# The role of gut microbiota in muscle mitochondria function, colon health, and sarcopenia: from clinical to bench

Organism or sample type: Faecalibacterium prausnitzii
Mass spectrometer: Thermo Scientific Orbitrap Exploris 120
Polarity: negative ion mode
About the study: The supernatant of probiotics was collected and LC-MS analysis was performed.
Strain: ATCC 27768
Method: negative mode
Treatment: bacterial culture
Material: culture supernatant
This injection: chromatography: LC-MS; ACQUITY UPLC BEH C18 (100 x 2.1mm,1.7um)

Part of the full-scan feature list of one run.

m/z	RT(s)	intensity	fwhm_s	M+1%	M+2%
570.3	156	4.4e5	5	-	-
318.1	156	4.2e5	3	-	-
508.3	156	3.6e5	9	-	-
550.2	156	2.7e5	3	-	-
377.2	157	2.3e6	6	-	-
192.1	157	2.2e6	3	-	-
351.1	157	1.9e6	3	-	-
545.3	157	1.9e6	4	-	-
592.3	157	8.7e5	3	-	-
463.2	157	8.2e5	3	-	-
462.2	157	8.0e5	4	-	-
740.4	157	7.4e5	3	-	-
556.3	157	5.2e5	3	-	-
171.0	157	4.5e5	2	-	-
538.3	157	4.2e5	3	-	-
344.2	158	2.6e6	5	-	-
190.1	158	2.4e6	3	-	-
356.1	158	2.4e6	7	-	-
437.3	158	2.3e6	10	37	-
378.1	158	1.9e6	3	-	-
316.2	158	1.7e6	5	-	-
469.3	158	1.7e6	3	19	-
322.1	158	1.5e6	3	-	-
262.1	158	1.2e6	2	-	-
229.1	158	1.2e6	3	-	-
415.2	158	1.1e6	6	-	-
257.1	158	7.9e5	3	-	-
311.1	158	7.1e5	2	-	-
502.2	158	6.7e5	3	-	-
103.0	158	6.7e5	3	-	-
160.1	158	6.1e5	5	-	-
543.2	158	4.8e5	2	-	-
114.1	158	3.9e5	3	-	-
319.2	158	3.8e5	4	-	-
511.3	158	3.5e5	3	-	-
718.4	158	3.0e5	3	-	-
109.1	158	2.0e5	4	-	-
235.1	158	2.0e6	3	-	-
600.2	158	2.0e6	5	39	-
358.2	158	1.7e6	3	-	-
177.0	158	1.5e6	3	-	-
583.2	158	1.3e6	3	-	-
413.2	158	1.2e6	7	-	-
548.2	158	1.2e6	4	-	-
314.1	158	1.0e6	3	-	-
526.3	158	9.0e5	11	-	-
786.4	158	7.9e5	7	-	-
493.2	158	5.0e5	3	-	-
306.1	158	3.5e5	3	-	-
368.1	159	9.4e5	4	-	-
424.1	159	9.1e5	3	-	-
487.2	159	6.6e5	9	-	-
381.2	159	5.2e5	3	-	-
295.1	160	2.7e6	3	-	-
253.1	160	1.7e6	5	-	-
429.2	160	1.6e6	3	-	-
367.2	160	1.3e6	3	-	-
974.5	160	8.6e5	3	-	-
240.1	160	5.5e5	5	-	-
472.3	160	3.4e5	5	-	-
499.2	160	2.7e6	5	-	-
426.2	160	2.0e6	3	-	-
374.1	160	1.8e6	3	-	-
143.1	160	1.8e6	4	-	-
159.1	160	1.4e6	3	-	-
309.2	160	1.1e6	3	-	-
366.1	160	1.0e6	5	-	-
74.0	160	9.7e5	3	-	-
405.2	160	7.9e5	7	-	-
155.1	160	7.1e5	3	-	-
438.3	160	6.3e5	7	-	-
133.1	161	2.4e6	4	-	-
468.2	161	2.4e6	3	-	-
241.1	161	2.3e6	3	-	-
208.0	161	2.1e6	4	-	-
520.2	161	1.7e6	4	-	-
601.4	161	1.7e6	4	45	-
439.2	161	1.6e6	3	-	-
301.1	161	1.5e6	4	-	-
486.3	161	1.4e6	3	-	-
454.3	161	1.4e6	7	41	-
443.2	161	1.3e6	3	-	-
512.3	161	1.1e6	9	-	-
490.3	161	9.7e5	5	-	-
421.2	161	9.5e5	5	-	-
409.2	161	8.5e5	9	-	-
580.2	161	8.5e5	6	-	-
763.5	162	2.1e6	4	-	-
403.2	162	2.1e6	3	-	-
157.1	162	1.0e6	4	-	-
550.3	162	1.0e6	3	-	-
361.1	162	5.3e5	2	-	-
488.3	162	4.9e5	9	-	-
573.3	162	1.2e6	5	-	-
417.2	162	1.1e6	8	42	-
146.0	162	7.5e5	3	-	-
678.4	162	5.0e5	3	-	-
244.0	162	3.8e5	4	-	-
664.4	162	3.3e5	3	-	-
527.2	162	2.4e5	3	-	-
205.1	163	2.5e6	5	-	-
546.3	163	2.3e6	3	-	-
277.1	163	2.0e6	3	-	-
250.1	163	2.0e6	3	-	-
345.1	163	1.6e6	3	-	-
518.2	163	8.0e5	5	-	-
447.2	163	6.1e5	4	-	-
627.3	163	5.1e5	3	44	-
269.1	163	4.8e5	7	-	-
76.4	163	4.4e5	4	-	-
171.1	163	4.0e5	3	-	-
452.1	163	2.8e5	2	-	-
257.1	163	2.5e5	5	-	-
197.1	163	2.3e5	3	-	-
360.1	164	1.2e6	5	-	-
166.0	164	9.8e5	3	-	-
471.2	164	4.5e5	3	-	-
699.4	164	3.4e5	5	-	-
153.0	164	1.8e6	5	-	-
246.1	164	1.1e6	3	-	-
627.4	164	7.9e5	3	29	-
141.0	164	5.1e5	7	-	-
134.0	164	2.8e5	3	-	-
176.1	165	1.4e6	3	-	-
414.2	165	4.9e5	9	-	-
503.3	165	4.8e5	3	-	-
268.2	165	1.8e6	3	-	-
103.0	165	1.2e6	4	-	-
260.1	165	1.0e6	4	-	-
247.2	165	9.5e5	3	-	-
307.1	165	2.6e5	11	-	-
261.1	166	2.6e6	3	17	-
373.2	166	2.1e6	6	-	-
272.2	166	2.0e6	4	-	-
316.1	166	1.1e6	3	-	-
445.3	166	8.1e5	3	-	-
249.1	166	7.2e5	3	-	-
337.2	166	7.0e5	6	-	-
183.1	166	3.3e5	5	-	-
376.2	167	2.0e6	3	26	-
480.3	167	1.4e6	3	22	-
476.3	167	1.3e6	3	-	-
283.2	167	1.1e6	2	-	-
292.1	167	1.0e6	3	-	-
601.4	167	9.8e5	3	-	-
259.2	167	9.7e5	4	-	-
181.1	167	9.6e5	3	-	-
407.2	167	9.0e5	3	-	-
331.1	167	8.5e5	3	-	-
506.3	167	6.2e5	2	-	-
485.3	167	5.3e5	6	-	-
749.5	167	4.9e5	5	51	-
286.1	167	4.6e5	5	-	-
491.2	167	4.4e5	3	-	-
402.2	167	3.8e5	3	-	-
243.1	167	3.8e5	3	-	-
588.3	167	3.0e5	4	-	-
214.1	167	3.0e5	4	-	-
185.1	167	2.7e5	4	-	-
244.1	167	2.7e5	4	-	-
184.0	167	1.3e5	5	-	-
492.3	167	1.2e6	3	26	-
546.3	167	1.1e6	5	-	-
322.1	167	1.0e6	3	-	-
403.2	167	9.9e5	3	-	-
448.2	167	9.6e5	7	-	-
498.3	167	8.0e5	7	-	-
417.2	167	7.3e5	4	-	-
346.2	167	6.9e5	7	-	-
324.2	167	6.8e5	5	-	-
600.3	167	5.7e5	3	-	-
308.1	167	4.6e5	6	-	-
788.5	167	3.9e5	3	-	-
419.2	167	2.5e5	3	-	-
570.3	167	2.3e5	7	-	-
366.2	168	1.8e6	4	-	-
172.1	168	1.1e6	3	-	-
301.1	168	1.0e6	4	-	-
70.0	168	4.6e5	3	-	-
421.2	168	4.5e5	4	-	-
99.0	168	2.5e5	7	-	-
224.1	169	2.3e6	3	-	-
512.3	169	1.1e6	4	-	-
180.1	169	9.1e5	7	-	-
431.2	169	8.7e5	3	-	-
255.2	169	7.9e5	18	-	-
274.0	169	5.2e5	3	-	-
744.4	169	4.2e5	4	-	-
223.1	169	3.5e5	2	-	-
126.1	169	3.1e5	14	-	-
545.3	169	2.7e6	7	-	-
281.1	169	2.1e6	3	-	-
857.4	169	7.1e5	4	-	-
610.3	169	3.7e5	4	-	-
665.4	169	3.6e5	4	-	-
220.1	169	3.0e5	4	-	-
442.2	170	7.0e5	8	-	-
587.3	170	6.8e5	3	-	-
617.3	170	5.2e5	6	51	-
475.2	170	4.8e5	3	-	-
